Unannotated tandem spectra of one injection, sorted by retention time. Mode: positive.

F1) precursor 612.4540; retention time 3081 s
{"mass_to_charge": [563.3757, 556.3065, 555.3033, 505.3347, 501.2451, 500.2426, 499.2395, 447.2908, 445.1847, 444.1808, 443.1770, 389.2494, 388.1182, 387.1128, 357.0682, 356.0705, 355.0695, 313.2741, 300.0615, 299.0613, 291.2162, 287.0065, 286.0099, 285.0093, 239.0947, 233.1746, 228.2035, 227.2005, 225.0427, 176.1358, 175.1329, 167.0558, 159.1378, 157.1224, 149.0236, 133.0861],
 "i": [2, 1, 4, 3, 9, 38, 100, 2, 3, 12, 38, 2, 2, 8, 4, 7, 14, 3, 3, 11, 2, 2, 5, 13, 6, 10, 4, 34, 3, 3, 26, 2, 1, 12, 5, 4]}

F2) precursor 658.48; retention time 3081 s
{"mass_to_charge": [640.4431, 639.4449, 621.4190, 563.3777, 505.3357, 447.2897, 389.2493, 388.2502, 358.2458, 357.2419, 312.2523, 290.2839, 278.2839, 265.1943, 264.2684, 255.2104, 233.1749, 228.2037, 227.2002, 186.1358, 185.1325, 176.1360, 175.1327, 174.1358, 173.1325, 159.1168, 157.1222, 149.0233],
 "i": [2, 4, 3, 3, 3, 2, 2, 2, 7, 24, 2, 62, 7, 4, 25, 6, 7, 2, 8, 1, 11, 1, 18, 17, 100, 4, 7, 3]}

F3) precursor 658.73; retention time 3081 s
{"mass_to_charge": [639.4406, 622.4210, 621.4184, 563.3765, 505.3343, 447.2928, 413.2683, 389.2501, 388.2512, 359.2504, 358.2458, 357.2422, 312.2523, 309.2278, 292.2991, 291.2875, 291.2168, 290.2839, 278.2842, 265.1953, 264.2684, 257.2267, 255.2097, 233.1745, 228.2041, 227.2003, 185.1326, 176.1361, 175.1328, 174.1360, 173.1326, 159.1379, 159.1167, 157.1222, 149.0238, 143.0855],
 "i": [2, 2, 4, 5, 5, 6, 1, 5, 3, 2, 6, 21, 3, 1, 2, 3, 2, 100, 9, 2, 48, 2, 5, 8, 2, 8, 9, 2, 20, 14, 84, 2, 4, 7, 2, 2]}

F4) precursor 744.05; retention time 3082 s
{"mass_to_charge": [683.4058, 682.4026, 553.5107, 552.5071, 551.5035, 549.4875, 414.2679, 413.2654, 361.0258, 360.0287, 359.0282, 357.0684, 356.0703, 355.0696, 345.9760, 344.9750, 313.2748, 301.0594, 300.0621, 299.0615, 294.2787, 287.0074, 286.0094, 285.0093, 268.9771, 239.0946, 233.1747, 227.2004, 225.0426, 223.0632, 195.0030, 185.0771, 184.0734, 175.1330, 167.0556, 157.1224],
 "i": [4, 4, 7, 15, 11, 4, 4, 12, 11, 15, 35, 7, 15, 41, 4, 5, 4, 10, 14, 40, 4, 8, 14, 52, 6, 7, 8, 8, 10, 7, 76, 5, 100, 20, 11, 9]}

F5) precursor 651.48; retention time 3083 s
{"mass_to_charge": [621.4156, 563.3762, 510.4576, 509.4564, 505.3332, 447.2916, 413.2671, 401.2114, 389.2520, 309.2272, 299.0615, 298.3094, 291.2161, 279.2866, 278.2840, 265.2726, 264.2680, 257.2386, 256.2350, 255.2316, 251.1847, 234.1785, 233.1745, 229.2056, 228.2038, 227.2004, 225.0426, 215.1636, 176.1362, 175.1330, 173.1172, 159.1380, 157.1223, 149.0234, 137.1324, 135.0801],
 "i": [11, 10, 13, 29, 8, 12, 3, 8, 7, 6, 3, 5, 7, 8, 11, 5, 10, 8, 53, 81, 7, 3, 44, 6, 45, 83, 3, 3, 7, 100, 6, 8, 41, 8, 3, 12]}

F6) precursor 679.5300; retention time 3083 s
{"mass_to_charge": [677.4325, 663.6038, 637.6223, 619.6132, 576.5356, 560.5422, 547.5276, 546.5237, 502.4984, 447.2908, 422.3626, 380.3171, 376.2516, 352.3203, 336.3259, 293.3029, 292.2993, 291.2875, 290.2840, 286.2750, 280.2908, 279.2874, 278.2840, 266.2838, 265.2722, 264.2685, 250.2523, 233.1746, 191.1425, 175.1329, 162.1125, 157.1225],
 "i": [4, 6, 1, 3, 4, 1, 2, 3, 2, 1, 1, 2, 3, 1, 2, 2, 9, 6, 17, 1, 2, 20, 100, 2, 2, 12, 2, 2, 1, 5, 5, 2]}

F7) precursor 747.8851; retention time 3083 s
{"mass_to_charge": [575.5047, 564.5081, 563.5035, 561.4882, 552.5070, 551.5037, 413.2656, 361.0263, 360.0282, 359.0275, 357.0677, 356.0706, 355.0698, 327.2897, 325.2734, 313.2737, 307.2632, 301.0593, 299.0615, 291.2155, 287.0071, 286.0100, 285.0094, 278.2838, 233.1747, 227.2006, 225.0991, 225.0426, 195.0030, 185.0774, 184.0734, 176.1361, 175.1330, 173.1327, 159.1382, 157.1223],
 "i": [8, 9, 24, 19, 8, 8, 9, 14, 10, 10, 14, 11, 10, 8, 11, 14, 12, 10, 11, 8, 15, 11, 16, 7, 40, 18, 8, 7, 46, 8, 100, 8, 90, 9, 8, 33]}

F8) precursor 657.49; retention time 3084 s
{"mass_to_charge": [655.4998, 640.4479, 639.4412, 622.4214, 621.4188, 563.3745, 505.3345, 447.2926, 413.2651, 389.2508, 367.2683, 358.2455, 357.2421, 291.2158, 290.2833, 278.2837, 265.1951, 257.2247, 256.2134, 255.2100, 251.1847, 234.1778, 233.1745, 228.2041, 227.2003, 186.1361, 185.1324, 176.1361, 175.1328, 174.1358, 173.1325, 159.1375, 159.1169, 157.1223, 149.0231, 143.0854],
 "i": [5, 2, 3, 1, 4, 3, 4, 5, 2, 3, 1, 5, 26, 2, 2, 5, 3, 1, 2, 6, 1, 1, 8, 2, 15, 2, 11, 2, 21, 15, 100, 2, 3, 9, 2, 1]}

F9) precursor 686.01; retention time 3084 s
{"mass_to_charge": [684.4109, 683.4098, 606.5353, 605.5308, 604.5273, 603.5161, 547.4720, 511.2183, 489.3312, 488.3292, 459.2629, 458.2665, 457.2639, 418.1464, 417.1508, 416.1471, 411.1418, 361.0237, 360.0277, 359.0282, 358.1914, 357.1892, 356.0694, 355.0695, 299.0608, 291.2158, 290.2832, 285.0090, 282.2786, 279.2867, 278.2839, 270.2783, 233.1744, 227.2006, 225.0425, 223.0630],
 "i": [13, 17, 15, 54, 100, 8, 4, 15, 8, 12, 8, 19, 30, 4, 8, 13, 10, 5, 6, 16, 5, 9, 5, 15, 9, 4, 4, 9, 10, 4, 7, 11, 16, 5, 4, 5]}

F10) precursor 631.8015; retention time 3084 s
{"mass_to_charge": [622.4210, 621.4177, 563.3770, 505.3358, 501.2475, 500.2449, 447.2915, 425.3098, 414.2701, 413.2662, 389.2508, 331.2088, 309.2267, 301.1409, 291.2139, 278.2838, 264.2682, 257.2384, 256.2350, 255.2317, 251.1841, 234.1777, 233.1746, 229.2062, 228.2038, 227.2005, 199.1692, 176.1363, 175.1329, 175.0747, 173.1174, 159.1381, 158.1257, 157.1223, 149.0233, 133.0861],
 "i": [1, 4, 4, 3, 1, 2, 4, 1, 2, 5, 4, 1, 2, 2, 2, 3, 5, 3, 20, 100, 2, 2, 14, 2, 19, 98, 1, 3, 33, 1, 1, 3, 1, 14, 7, 4]}

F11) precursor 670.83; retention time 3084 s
{"mass_to_charge": [461.3666, 460.3628, 447.3535, 446.3469, 442.7779, 442.3520, 385.2940, 362.3966, 361.0268, 359.0285, 355.0727, 311.2609, 304.3362, 290.2841, 285.0091, 276.2672, 240.2383, 239.2371, 236.1482, 233.1741, 228.8962, 227.2006, 217.1605, 199.1114, 175.1331, 171.1172, 167.0337, 157.1226, 149.0233, 145.1003],
 "i": [7, 21, 7, 18, 5, 7, 15, 4, 9, 6, 7, 5, 4, 32, 15, 5, 5, 18, 8, 8, 4, 39, 3, 19, 41, 5, 5, 10, 100, 3]}

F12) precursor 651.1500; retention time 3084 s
{"mass_to_charge": [621.4166, 563.3799, 510.4598, 509.4562, 401.2110, 389.2502, 367.2671, 364.2499, 298.3106, 291.2162, 284.2945, 279.2857, 278.2841, 266.2832, 265.2716, 264.2693, 257.2379, 256.2351, 255.2317, 233.1748, 229.2061, 228.2038, 227.2006, 223.0626, 215.1640, 199.1120, 193.1426, 184.0733, 176.1362, 175.1330, 173.0594, 159.1379, 158.1256, 157.1224, 149.0231, 135.0807],
 "i": [3, 3, 9, 19, 3, 2, 2, 2, 3, 7, 2, 5, 12, 2, 2, 9, 3, 35, 100, 25, 2, 29, 94, 2, 2, 2, 2, 3, 8, 64, 2, 3, 2, 23, 8, 6]}

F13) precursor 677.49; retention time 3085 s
{"mass_to_charge": [675.4229, 621.4169, 564.5341, 563.3779, 547.5252, 546.5247, 544.5081, 447.2938, 389.2503, 388.2525, 376.2517, 358.2446, 357.2422, 310.2741, 296.2936, 293.3026, 292.2993, 291.2872, 290.2839, 288.2893, 286.2745, 279.2884, 278.2840, 265.2715, 264.2684, 255.2320, 233.1743, 227.2006, 175.1328, 174.1358, 173.1325, 157.1223, 149.0237],
 "i": [40, 1, 1, 1, 2, 7, 1, 1, 1, 1, 3, 3, 2, 2, 1, 1, 10, 8, 32, 2, 1, 6, 100, 3, 16, 1, 4, 2, 9, 4, 11, 4, 2]}

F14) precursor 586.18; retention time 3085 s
{"mass_to_charge": [570.5204, 568.5093, 563.3746, 552.5145, 505.3364, 475.3184, 474.3114, 467.3174, 447.2915, 418.2516, 413.2671, 389.2506, 362.1407, 313.2724, 304.0980, 291.2161, 264.0651, 251.1850, 234.1784, 233.1747, 228.2038, 227.2005, 199.1691, 191.1429, 176.1363, 175.1330, 173.1176, 173.0723, 173.0594, 159.1379, 158.1258, 157.1223, 149.0234, 135.1172, 133.0862, 123.1174],
 "i": [4, 3, 4, 2, 3, 3, 7, 2, 3, 2, 4, 3, 2, 4, 3, 3, 2, 1, 2, 15, 20, 100, 3, 3, 4, 44, 3, 3, 1, 4, 2, 21, 9, 2, 5, 3]}

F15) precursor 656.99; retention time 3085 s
{"mass_to_charge": [654.4998, 640.4434, 639.4425, 621.4193, 563.3755, 505.3336, 447.2928, 413.2668, 389.2514, 367.2680, 358.2456, 357.2421, 309.2267, 291.2182, 290.2842, 278.2840, 265.1954, 256.2137, 255.2104, 234.1781, 233.1747, 228.2041, 227.2005, 225.0427, 223.0639, 186.1360, 185.1325, 176.1360, 175.1329, 174.1359, 173.1326, 159.1377, 159.1169, 157.1224, 149.0235, 143.0856],
 "i": [9, 2, 4, 5, 4, 5, 4, 2, 3, 2, 6, 27, 1, 2, 3, 5, 2, 2, 6, 1, 10, 2, 17, 1, 1, 1, 10, 2, 23, 14, 100, 2, 3, 9, 2, 1]}

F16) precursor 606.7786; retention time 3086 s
{"mass_to_charge": [589.2083, 563.3733, 439.2022, 431.2206, 430.2173, 389.1603, 387.2310, 386.2274, 374.1507, 373.1281, 371.2027, 359.1990, 358.1956, 357.1875, 344.1747, 343.1724, 333.0966, 313.2740, 303.0867, 302.1329, 244.0544, 233.1745, 196.0874, 195.0839, 194.0755, 193.0684, 184.0735, 179.0524, 176.1366, 175.1330, 163.1117, 161.0961, 157.1223, 149.0236, 139.0211, 133.0860],
 "i": [7, 6, 9, 18, 69, 9, 6, 21, 5, 7, 14, 26, 100, 15, 6, 22, 6, 9, 13, 10, 6, 18, 8, 70, 6, 10, 5, 6, 6, 60, 8, 7, 27, 10, 11, 10]}

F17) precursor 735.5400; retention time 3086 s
{"mass_to_charge": [679.4592, 621.4183, 565.5177, 564.5071, 563.5034, 563.3773, 551.5032, 549.4883, 505.3345, 447.2918, 413.2653, 389.2543, 357.2419, 327.2891, 325.2726, 313.2737, 312.2916, 311.2934, 307.2628, 297.2578, 278.2840, 259.2418, 255.2321, 233.1745, 227.2005, 186.0777, 185.0772, 184.0734, 176.1364, 175.1331, 174.9922, 173.1325, 171.1377, 167.0338, 159.1379, 157.1223],
 "i": [11, 7, 19, 23, 45, 8, 29, 15, 9, 8, 9, 6, 10, 18, 13, 39, 6, 15, 13, 18, 7, 15, 22, 26, 36, 7, 14, 100, 8, 70, 12, 15, 9, 6, 8, 31]}

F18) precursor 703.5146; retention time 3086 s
{"mass_to_charge": [606.5327, 605.5317, 604.5272, 584.5014, 533.1913, 519.3600, 518.3564, 484.3690, 383.0858, 361.0263, 360.0281, 359.0279, 357.0677, 356.0706, 355.0696, 312.3261, 309.2780, 301.0589, 300.0619, 299.0613, 297.2578, 287.0070, 286.0095, 285.0093, 233.1745, 227.2002, 225.0423, 223.0637, 199.1690, 191.1430, 185.0772, 184.0734, 175.1330, 167.0556, 157.1222, 149.0234],
 "i": [2, 8, 14, 3, 3, 2, 5, 4, 5, 5, 6, 9, 7, 8, 9, 3, 3, 4, 6, 10, 3, 4, 6, 10, 5, 5, 4, 4, 3, 7, 3, 100, 14, 2, 5, 7]}

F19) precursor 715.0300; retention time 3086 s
{"mass_to_charge": [679.4611, 658.3146, 621.4180, 618.5356, 617.5298, 616.5238, 520.2994, 505.3356, 447.2915, 367.2695, 363.2880, 342.2000, 309.2261, 307.2625, 294.2787, 291.2166, 280.2624, 263.2566, 262.2528, 259.2411, 255.2099, 250.2522, 233.1746, 227.2005, 223.0632, 191.1430, 184.0733, 177.0550, 176.1363, 175.1330, 173.1326, 167.0343, 159.1376, 157.1224, 150.0267, 149.0234],
 "i": [10, 6, 7, 8, 6, 7, 11, 9, 7, 6, 8, 10, 6, 8, 8, 7, 9, 22, 90, 6, 7, 8, 33, 82, 6, 7, 100, 10, 8, 80, 7, 10, 9, 34, 8, 93]}

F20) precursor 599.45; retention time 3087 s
{"mass_to_charge": [599.4470, 579.5430, 563.3751, 527.3630, 506.3349, 505.3336, 503.3195, 447.2920, 413.2656, 389.2503, 367.2692, 331.2059, 313.2732, 309.2264, 299.0616, 291.2157, 271.2629, 264.0650, 255.2322, 251.1845, 238.2528, 233.1747, 233.1528, 227.2006, 177.1119, 176.1367, 175.1329, 173.1175, 167.0557, 167.0338, 159.1378, 158.1261, 157.1224, 150.0270, 149.0233, 133.0862],
 "i": [2, 2, 9, 2, 3, 16, 2, 12, 9, 7, 3, 2, 8, 5, 3, 7, 3, 2, 10, 5, 3, 39, 2, 20, 2, 9, 100, 5, 2, 2, 8, 5, 43, 2, 19, 9]}

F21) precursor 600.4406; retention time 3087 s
{"mass_to_charge": [564.3799, 563.3764, 561.3630, 545.3644, 527.3621, 506.3384, 505.3340, 503.3198, 487.3252, 448.2964, 447.2920, 445.2772, 414.2696, 413.2652, 389.2507, 371.2395, 367.2681, 362.1397, 349.2570, 331.2080, 313.2739, 313.1973, 309.2273, 307.2635, 301.1397, 291.2159, 255.2311, 251.1849, 234.1773, 233.1746, 227.2006, 191.1432, 176.1361, 175.1329, 173.1172, 171.1383],
 "i": [8, 19, 2, 4, 4, 8, 18, 4, 2, 7, 22, 2, 6, 17, 18, 2, 7, 4, 2, 6, 6, 5, 5, 2, 5, 12, 6, 5, 5, 45, 5, 12, 12, 100, 6, 3]}

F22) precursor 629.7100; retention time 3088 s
{"mass_to_charge": [621.4155, 563.3760, 505.3348, 500.2423, 499.2389, 484.1703, 447.2907, 443.1779, 413.2657, 400.1171, 389.2503, 367.2682, 355.0700, 313.2735, 309.2274, 301.1409, 291.2167, 285.0098, 278.2838, 264.2678, 255.2317, 251.1850, 233.1746, 228.2038, 227.2005, 215.1647, 199.1689, 177.0547, 176.1364, 175.1329, 167.0340, 159.1380, 157.1223, 150.0267, 149.0233, 133.0860],
 "i": [2, 2, 1, 4, 11, 1, 2, 2, 4, 2, 2, 1, 2, 1, 1, 1, 2, 2, 3, 2, 68, 1, 9, 7, 100, 1, 2, 1, 2, 26, 2, 2, 11, 1, 9, 2]}

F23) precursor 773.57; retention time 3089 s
{"mass_to_charge": [773.5751, 679.4520, 599.4479, 587.4439, 505.3344, 430.2172, 414.2680, 413.2674, 389.2515, 384.2058, 383.2043, 367.2181, 365.2107, 359.0276, 355.0687, 352.1940, 351.1943, 342.2993, 340.1927, 313.2740, 309.2785, 307.2636, 301.1407, 299.0610, 285.0089, 243.0187, 233.1746, 229.0395, 228.2035, 227.2004, 225.0441, 184.0735, 176.1364, 175.1332, 173.1325, 169.9898],
 "i": [100, 12, 13, 19, 12, 18, 18, 59, 12, 13, 47, 16, 29, 22, 16, 17, 22, 12, 7, 7, 17, 41, 11, 20, 7, 7, 45, 7, 16, 82, 11, 99, 7, 88, 11, 15]}

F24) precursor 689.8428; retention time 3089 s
{"mass_to_charge": [679.4630, 621.4200, 563.3752, 558.5264, 547.4742, 512.2210, 511.2193, 505.3345, 447.2926, 413.2659, 412.1441, 411.1418, 400.1173, 389.2526, 304.2997, 301.1414, 292.2993, 291.2876, 291.2176, 290.2841, 283.2615, 279.2871, 278.2841, 276.2687, 264.2684, 255.2318, 234.1778, 233.1747, 227.2004, 184.0734, 176.1364, 175.1330, 167.0340, 159.1383, 157.1224, 149.0235],
 "i": [6, 4, 5, 4, 4, 4, 10, 5, 5, 10, 4, 13, 3, 5, 9, 6, 10, 11, 4, 55, 3, 5, 33, 5, 3, 10, 3, 21, 12, 100, 5, 54, 3, 5, 21, 24]}

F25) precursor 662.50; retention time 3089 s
{"mass_to_charge": [523.4722, 376.2516, 361.2733, 296.2939, 293.3030, 292.2995, 291.2872, 290.2840, 280.2910, 279.2873, 278.2840, 265.2720, 264.2683, 257.2265, 233.1741, 175.1329, 157.1221, 140.0010],
 "i": [6, 3, 1, 1, 2, 10, 6, 22, 2, 21, 100, 4, 14, 1, 1, 4, 2, 1]}

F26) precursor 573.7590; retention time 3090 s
{"mass_to_charge": [563.3768, 554.5142, 506.3372, 505.3360, 502.3159, 501.3121, 473.2828, 464.3129, 447.2915, 426.7963, 414.2684, 413.2668, 389.2504, 362.1414, 301.1397, 291.2149, 282.2793, 265.1794, 264.2681, 251.1850, 233.1747, 227.2008, 219.1742, 193.1435, 185.1153, 185.0789, 182.1904, 176.1362, 175.1330, 173.1174, 159.1380, 158.1258, 157.1224, 149.0234, 133.0861, 123.1172],
 "i": [9, 5, 3, 10, 3, 9, 3, 4, 9, 4, 5, 22, 8, 3, 5, 6, 11, 5, 5, 5, 30, 6, 4, 3, 4, 6, 8, 8, 100, 5, 9, 5, 47, 11, 13, 4]}

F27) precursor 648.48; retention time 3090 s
{"mass_to_charge": [509.4579, 401.2130, 279.2877, 278.2841, 264.2691, 256.2352, 255.2318, 233.1744, 228.2040, 227.2005, 199.1692, 184.0733, 176.1365, 175.1331, 157.1224, 149.0233],
 "i": [6, 4, 2, 10, 5, 17, 100, 6, 14, 87, 2, 7, 2, 18, 10, 3]}

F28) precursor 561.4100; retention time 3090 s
{"mass_to_charge": [505.3340, 479.8260, 447.2925, 426.7971, 417.2678, 413.2660, 399.2550, 367.2676, 309.2271, 301.1406, 299.0605, 291.2156, 282.2783, 281.2953, 256.2343, 255.2316, 234.1788, 233.1746, 227.2001, 189.0163, 176.1362, 175.1329, 174.0721, 173.1174, 173.0785, 171.0989, 171.0054, 167.0331, 163.1488, 159.1383, 157.1224],
 "i": [1, 1, 2, 1, 1, 100, 5, 1, 1, 20, 1, 1, 3, 3, 3, 25, 1, 11, 3, 3, 3, 25, 1, 1, 6, 3, 3, 1, 1, 2, 13]}

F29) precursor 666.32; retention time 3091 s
{"mass_to_charge": [632.4813, 524.4740, 523.4732, 458.2675, 457.2642, 430.2173, 418.1464, 417.1509, 416.1472, 413.2647, 401.2101, 401.1236, 360.0840, 360.0278, 359.0282, 358.1951, 357.1874, 355.0701, 299.0618, 293.3029, 292.2990, 285.0088, 280.2917, 279.2874, 278.2839, 264.2680, 239.0936, 233.1745, 225.0423, 195.0841, 176.1364, 175.1329, 167.0556, 157.1223, 149.0450, 149.0234],
 "i": [23, 15, 31, 20, 67, 30, 11, 25, 100, 8, 24, 11, 9, 17, 65, 21, 9, 9, 12, 8, 9, 15, 15, 55, 88, 21, 12, 30, 16, 18, 9, 75, 10, 28, 11, 18]}

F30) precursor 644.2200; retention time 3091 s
{"mass_to_charge": [642.4594, 641.9343, 628.4660, 621.4175, 564.3778, 563.3781, 505.3333, 413.2667, 376.2507, 362.1388, 309.2767, 292.2986, 291.2867, 291.2156, 290.2841, 282.2791, 279.2876, 278.2839, 278.2531, 264.2681, 264.0641, 255.2326, 234.1776, 233.1749, 227.2010, 203.0925, 184.0734, 176.1364, 175.1329, 173.1320, 173.1173, 159.1378, 157.1225, 149.0234, 135.1170, 133.0862],
 "i": [7, 3, 3, 4, 2, 6, 3, 2, 2, 2, 2, 9, 6, 3, 23, 2, 17, 100, 3, 18, 3, 2, 2, 20, 3, 2, 21, 6, 54, 2, 3, 3, 25, 14, 2, 9]}

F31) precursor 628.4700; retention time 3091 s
{"mass_to_charge": [621.4180, 563.3745, 555.2997, 505.3332, 500.2426, 499.2391, 447.2922, 433.2147, 432.2151, 431.2198, 430.2175, 413.2652, 400.1140, 362.1376, 360.1935, 359.1992, 359.0270, 358.1944, 355.0696, 299.0618, 285.0094, 278.2842, 234.1779, 233.1747, 228.2036, 227.2004, 225.0429, 195.0835, 176.1362, 175.1329, 173.1178, 167.0338, 159.1378, 157.1223, 149.0233, 133.0862],
 "i": [4, 2, 2, 2, 7, 23, 2, 2, 7, 5, 7, 4, 4, 2, 4, 2, 2, 2, 6, 5, 7, 6, 2, 16, 19, 100, 2, 3, 5, 44, 3, 5, 3, 20, 28, 3]}

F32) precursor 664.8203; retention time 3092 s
{"mass_to_charge": [524.4755, 523.4722, 458.2697, 457.2643, 430.2172, 417.1505, 416.1470, 401.2106, 401.1248, 389.1601, 363.2878, 361.2733, 360.0843, 359.0283, 358.1959, 299.0612, 293.3032, 292.2993, 285.0098, 280.2914, 279.2873, 278.2840, 265.2729, 264.2682, 257.2268, 239.0951, 233.1743, 227.2001, 225.0429, 195.0843, 176.1360, 175.1329, 159.1378, 157.1222, 149.0451, 149.0232],
 "i": [9, 18, 6, 26, 7, 7, 36, 9, 4, 2, 2, 3, 3, 20, 5, 3, 5, 9, 5, 5, 41, 100, 4, 10, 4, 3, 10, 4, 5, 4, 3, 27, 3, 14, 3, 6]}

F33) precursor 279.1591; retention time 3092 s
{"mass_to_charge": [226.8936, 219.0477, 197.0108, 180.0027, 179.0001, 177.0051, 161.9918, 160.9895, 151.0758, 150.0267, 149.0234, 141.0004, 136.9532, 135.0806, 133.0650, 123.1171, 121.1015, 118.9429, 117.9461, 116.9638, 116.9476, 109.1016, 109.0320, 105.0704, 97.1017, 95.0860, 90.9483, 89.9404, 83.0862, 81.0705, 81.0009, 72.9378, 71.0863, 69.0706, 67.0550, 57.0708],
 "i": [3, 2, 2, 4, 67, 3, 2, 33, 2, 10, 100, 3, 24, 5, 6, 2, 2, 36, 2, 2, 2, 4, 4, 5, 3, 6, 4, 2, 4, 5, 4, 2, 3, 4, 2, 16]}

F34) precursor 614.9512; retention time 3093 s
{"mass_to_charge": [613.4354, 613.3317, 612.9120, 572.5394, 570.5216, 563.3756, 554.5309, 552.5132, 527.4821, 505.3347, 447.2941, 413.2670, 389.2497, 358.0692, 357.0669, 356.0699, 355.0691, 348.2663, 313.2729, 309.2269, 307.2622, 301.0589, 300.0616, 299.0616, 291.2159, 287.0063, 285.0089, 264.0645, 251.1846, 234.1789, 233.1747, 228.2037, 227.2004, 176.1364, 175.1330, 173.1174],
 "i": [7, 5, 6, 40, 5, 9, 17, 4, 5, 8, 10, 12, 4, 6, 9, 5, 5, 4, 7, 4, 5, 7, 7, 12, 8, 4, 5, 4, 7, 8, 40, 13, 56, 12, 100, 4]}

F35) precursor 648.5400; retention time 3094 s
{"mass_to_charge": [509.4573, 401.2109, 283.2624, 279.2885, 278.2839, 264.2682, 257.2377, 256.2352, 255.2317, 233.1748, 228.2039, 227.2005, 199.1693, 184.0735, 176.1364, 175.1330, 173.0596, 159.1379, 157.1224, 149.0235],
 "i": [4, 3, 6, 2, 6, 3, 1, 19, 100, 4, 14, 93, 4, 4, 1, 12, 1, 1, 6, 3]}

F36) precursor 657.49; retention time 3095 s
{"mass_to_charge": [655.5003, 639.4451, 621.4182, 563.3762, 505.3347, 447.2920, 446.3484, 389.2510, 367.2673, 358.2456, 357.2424, 309.2788, 309.2269, 307.2626, 292.2986, 291.2173, 290.2845, 278.2836, 265.1944, 255.2104, 251.1845, 234.1787, 233.1747, 228.2039, 227.2006, 223.0640, 199.1691, 185.1326, 176.1363, 175.1329, 174.1359, 173.1326, 159.1377, 159.1167, 157.1224, 149.0235],
 "i": [7, 2, 7, 7, 8, 6, 4, 5, 3, 7, 26, 5, 2, 3, 2, 4, 3, 7, 3, 6, 3, 3, 17, 4, 24, 3, 5, 10, 5, 41, 14, 100, 4, 4, 19, 4]}

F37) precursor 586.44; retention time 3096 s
{"mass_to_charge": [568.5078, 563.3773, 531.3791, 530.3754, 505.3357, 476.3187, 475.3163, 474.3130, 447.2902, 420.2560, 419.2538, 418.2502, 413.2675, 363.1886, 362.1871, 324.2071, 313.2736, 306.1257, 233.1743, 228.2040, 227.2005, 191.1426, 176.1369, 175.1329, 159.1379, 157.1224, 149.0233, 133.0860],
 "i": [1, 1, 5, 10, 1, 5, 35, 100, 1, 1, 8, 30, 1, 2, 6, 1, 1, 1, 5, 5, 27, 1, 1, 15, 1, 7, 2, 1]}

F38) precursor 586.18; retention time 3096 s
{"mass_to_charge": [583.8927, 563.3758, 531.3788, 530.3763, 505.3336, 476.3191, 475.3163, 474.3130, 447.2898, 419.2535, 418.2504, 413.2652, 389.2513, 363.1894, 362.1866, 291.2151, 233.1741, 228.2038, 227.2005, 199.1689, 176.1362, 175.1329, 159.1375, 157.1223, 149.0234, 133.0860, 123.1172],
 "i": [1, 2, 5, 11, 2, 5, 32, 100, 2, 8, 28, 2, 1, 2, 5, 1, 6, 6, 35, 1, 1, 16, 1, 6, 4, 2, 1]}

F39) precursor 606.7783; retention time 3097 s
{"mass_to_charge": [579.2596, 563.3774, 517.3879, 505.3329, 495.2684, 476.3162, 475.3179, 461.3264, 447.2926, 440.2058, 439.2041, 431.2196, 430.2179, 386.2275, 383.1412, 359.1992, 358.1956, 357.1871, 355.2850, 343.1726, 313.2727, 239.0939, 234.1774, 233.1743, 225.0429, 195.0838, 184.0733, 176.1362, 175.1330, 175.0750, 163.1118, 159.1377, 157.1224, 149.0233, 139.0217, 133.0863],
 "i": [4, 8, 9, 9, 15, 10, 13, 6, 6, 9, 30, 9, 31, 9, 13, 15, 44, 6, 8, 13, 16, 4, 6, 36, 7, 29, 13, 10, 100, 7, 10, 4, 42, 19, 4, 14]}

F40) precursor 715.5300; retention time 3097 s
{"mass_to_charge": [679.4588, 658.3130, 621.4172, 563.3793, 520.2996, 505.3373, 464.2395, 447.2932, 367.2688, 363.2899, 357.2409, 297.2568, 294.2800, 291.2166, 280.2629, 263.2566, 262.2528, 255.2102, 250.2529, 245.2259, 233.2264, 233.1745, 228.2034, 227.2005, 191.1433, 185.0767, 184.0734, 176.1363, 175.1330, 173.1326, 167.0341, 159.1380, 158.1257, 157.1224, 150.0268, 149.0234],
 "i": [2, 3, 4, 2, 4, 5, 2, 2, 2, 2, 2, 4, 2, 4, 8, 24, 100, 3, 8, 4, 3, 14, 5, 38, 5, 2, 42, 4, 38, 4, 2, 4, 2, 15, 2, 36]}

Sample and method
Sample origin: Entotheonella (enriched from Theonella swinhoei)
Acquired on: Q Exactive
Preparation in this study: Whole sponge extracts and extracts of Entotheonella-enriched cell fractions from differential centrifugation; UPLC-MS/MS or nanoLC-MS/MS on a Q Exactive.
Data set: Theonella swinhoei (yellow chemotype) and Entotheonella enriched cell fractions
